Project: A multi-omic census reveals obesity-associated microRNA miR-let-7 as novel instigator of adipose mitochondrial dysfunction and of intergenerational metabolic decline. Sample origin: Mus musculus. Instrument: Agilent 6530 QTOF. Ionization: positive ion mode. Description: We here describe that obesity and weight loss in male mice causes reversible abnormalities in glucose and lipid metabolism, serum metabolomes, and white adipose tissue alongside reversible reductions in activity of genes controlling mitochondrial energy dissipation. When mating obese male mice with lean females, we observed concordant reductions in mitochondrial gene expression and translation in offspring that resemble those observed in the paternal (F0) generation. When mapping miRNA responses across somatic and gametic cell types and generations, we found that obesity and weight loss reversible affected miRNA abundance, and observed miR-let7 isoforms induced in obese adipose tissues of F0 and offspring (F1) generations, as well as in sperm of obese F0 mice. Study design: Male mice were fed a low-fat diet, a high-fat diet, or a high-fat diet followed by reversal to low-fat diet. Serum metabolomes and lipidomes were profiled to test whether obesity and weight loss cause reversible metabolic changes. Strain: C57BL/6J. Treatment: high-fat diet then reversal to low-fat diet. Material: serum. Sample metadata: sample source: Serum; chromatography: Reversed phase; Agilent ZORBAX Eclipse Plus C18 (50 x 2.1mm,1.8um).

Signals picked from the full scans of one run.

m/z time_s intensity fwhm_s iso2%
422.317 474 2.0e3 3 -
122.093 474 1.3e3 22 -
130.158 474 3.6e3 66 -
688.516 474 1.3e3 4 -
810.545 474 7.2e2 2 -
143.032 475 1.6e3 23 -
391.269 475 1.5e3 2 -
644.488 475 2.1e3 3 -
383.200 475 7.9e2 6 -
649.447 475 8.8e2 2 -
685.428 475 7.5e2 7 -
273.221 476 1.9e3 3 -
227.124 476 1.8e3 11 -
107.967 476 7.9e2 10 -
362.924 476 7.7e2 14 -
880.474 476 7.5e2 7 -
229.271 476 7.0e2 3 -
273.225 476 2.1e3 3 -
600.460 476 2.6e3 4 -
304.298 476 8.6e2 6 -
430.914 476 7.4e2 2 -
600.467 477 2.4e3 2 -
355.276 477 9.5e2 8 -
498.898 477 7.8e2 14 -
561.395 477 1.2e3 2 -
834.452 477 8.3e2 10 -
509.275 477 7.8e2 3 -
459.276 477 1.0e3 13 -
556.437 478 3.3e3 4 -
861.604 478 9.4e2 1 -
517.366 478 1.0e3 3 -
427.251 478 2.0e3 3 -
443.216 478 1.3e3 2 -
405.279 478 1.2e3 2 -
257.300 478 8.6e2 1 -
836.456 478 7.6e2 6 -
473.344 479 1.7e3 3 -
513.419 479 1.7e3 3 -
489.318 479 9.7e2 2 -
429.320 479 2.8e3 2 -
401.267 479 2.1e3 2 -
766.526 479 1.2e3 20 -
100.184 479 8.8e2 18 -
429.313 480 3.3e3 3 -
57.071 480 1.6e3 16 -
405.286 480 1.5e3 2 -
195.125 480 1.0e3 7 -
943.984 480 9.9e2 25 -
634.447 480 9.3e2 2 -
878.475 480 7.0e2 5 -
357.242 480 3.0e3 3 -
184.984 480 1.5e3 5 -
407.334 480 1.0e3 2 -
790.424 480 8.5e2 9 -
435.333 480 9.5e2 4 -
637.472 480 9.2e2 5 -
128.150 480 8.9e2 16 -
681.494 480 8.3e2 3 -
922.004 481 4.0e3 23 -
663.451 481 1.6e3 12 -
352.336 481 1.0e3 6 -
368.425 481 7.2e2 15 -
118.086 481 6.9e2 6 -
114.066 481 1.9e3 8 -
480.233 481 1.9e3 7 -
485.196 481 1.1e3 5 -
810.558 481 9.6e2 7 -
496.344 481 7.1e2 4 -
85.101 481 4.3e3 8 -
158.153 481 2.8e3 3 -
447.343 481 2.6e3 14 -
130.159 481 1.6e3 3 -
417.298 481 1.5e3 8 -
121.139 481 1.2e3 11 -
394.349 481 1.2e3 4 -
522.356 481 8.5e2 4 -
239.150 481 8.3e2 4 -
350.326 482 1.4e3 6 -
167.034 482 1.1e3 8 -
438.373 482 9.0e2 5 -
664.455 482 8.5e2 11 -
997.696 482 8.0e2 3 -
184.985 482 1.5e3 6 -
391.282 482 1.4e3 10 -
659.482 482 9.6e2 4 -
150.027 482 1.3e3 11 -
426.304 482 8.6e2 3 -
810.552 483 8.0e2 7 -
128.149 483 1.0e3 3 -
468.387 483 1.1e3 3 -
748.402 483 7.0e2 5 -
385.288 484 1.6e3 6 -
276.164 484 1.4e3 4 -
355.278 484 1.2e3 2 -
443.302 484 2.7e3 2 -
341.264 485 1.1e3 5 -
429.313 486 1.1e3 4 -
941.692 486 7.2e2 6 -
294.180 487 7.5e2 2 -
273.164 487 8.9e2 12 -
417.290 487 8.0e2 6 -
261.130 487 1.2e3 8 -
355.276 488 1.5e3 5 -
448.350 488 7.2e2 3 -
216.920 488 1.1e3 5 -
663.440 488 7.4e2 2 -
455.304 489 1.8e3 9 -
104.106 489 2.6e3 9 -
294.936 489 1.9e3 6 -
770.843 489 1.6e3 5 -
702.860 489 1.4e3 7 -
906.817 489 1.1e3 4 -
457.288 489 1.1e3 3 -
430.911 490 3.0e3 6 -
355.279 490 1.8e3 9 -
974.800 490 1.0e3 5 -
352.338 490 8.5e2 6 -
487.169 490 7.8e2 3 -
488.870 490 6.9e2 7 -
362.924 490 2.7e3 5 -
941.697 490 8.8e2 4 -
352.332 490 8.5e2 5 -
498.897 490 2.6e3 6 -
485.187 490 2.0e3 13 -
838.830 490 1.5e3 5 -
983.703 490 8.6e2 9 -
309.126 490 7.5e2 12 -
352.896 490 7.3e2 5 -
899.432 491 2.5e3 6 44
566.885 491 2.3e3 6 -
634.870 491 2.0e3 5 -
427.248 491 1.9e3 5 -
509.277 491 1.4e3 4 -
135.003 491 1.0e3 3 -
1042.789 491 7.8e2 3 -
997.683 491 1.3e3 8 56
456.308 491 7.8e2 9 -
719.851 491 7.1e2 3 -
447.901 492 1.2e3 2 -
311.927 492 1.5e3 3 -
305.154 492 1.0e3 4 -
455.308 492 2.2e3 4 -
634.843 492 8.7e2 1 -
727.459 492 7.9e2 5 -
566.860 492 7.5e2 1 -
181.948 493 2.5e3 2 -
277.920 493 2.4e3 1 -
413.893 493 1.3e3 2 -
331.092 493 9.0e2 3 -
619.423 493 8.1e2 4 -
771.477 493 8.1e2 9 -
175.953 493 2.5e3 3 -
345.907 493 2.4e3 2 -
332.860 493 1.3e3 1 -
619.431 493 8.6e2 4 -
393.208 493 7.0e2 3 -
247.882 493 1.8e3 2 -
575.410 493 1.4e3 3 -
173.077 493 1.1e3 3 -
685.428 493 9.1e2 15 -
305.158 493 8.7e2 3 -
105.042 493 7.1e2 8 -
576.398 493 6.9e2 3 -
162.906 494 3.7e3 2 -
227.123 494 3.0e3 11 -
261.128 494 2.7e3 5 -
165.924 494 1.8e3 2 -
233.912 494 1.6e3 2 -
82.945 494 3.4e3 2 -
399.303 494 1.9e3 4 -
206.893 494 1.6e3 1 -
531.383 494 1.4e3 3 -
218.919 495 1.8e3 2 -
901.414 495 1.6e3 2 -
135.003 495 1.5e3 2 -
487.355 495 1.3e3 4 -
379.110 495 3.9e3 1 -
447.095 495 2.5e3 1 -
420.880 495 2.4e3 1 -
556.855 495 1.7e3 1 -
624.843 495 1.4e3 2 -
194.118 495 1.4e3 4 -
118.122 495 7.9e2 2 -
104.107 495 2.3e3 4 -
411.115 495 2.0e3 2 -
692.828 495 1.5e3 1 -
760.821 495 1.4e3 2 -
964.773 495 9.4e2 2 -
1032.767 495 8.9e2 2 -
615.078 496 8.5e2 2 -
1008.798 496 8.6e2 2 -
1043.801 496 9.6e2 5 -
907.823 496 9.2e2 6 -
363.935 496 8.1e2 5 -
443.320 497 1.4e3 6 -
718.837 497 1.0e3 7 -
491.130 497 7.8e2 3 -
582.862 497 1.1e3 9 -
650.847 497 1.0e3 2 -
242.926 498 3.1e3 8 -
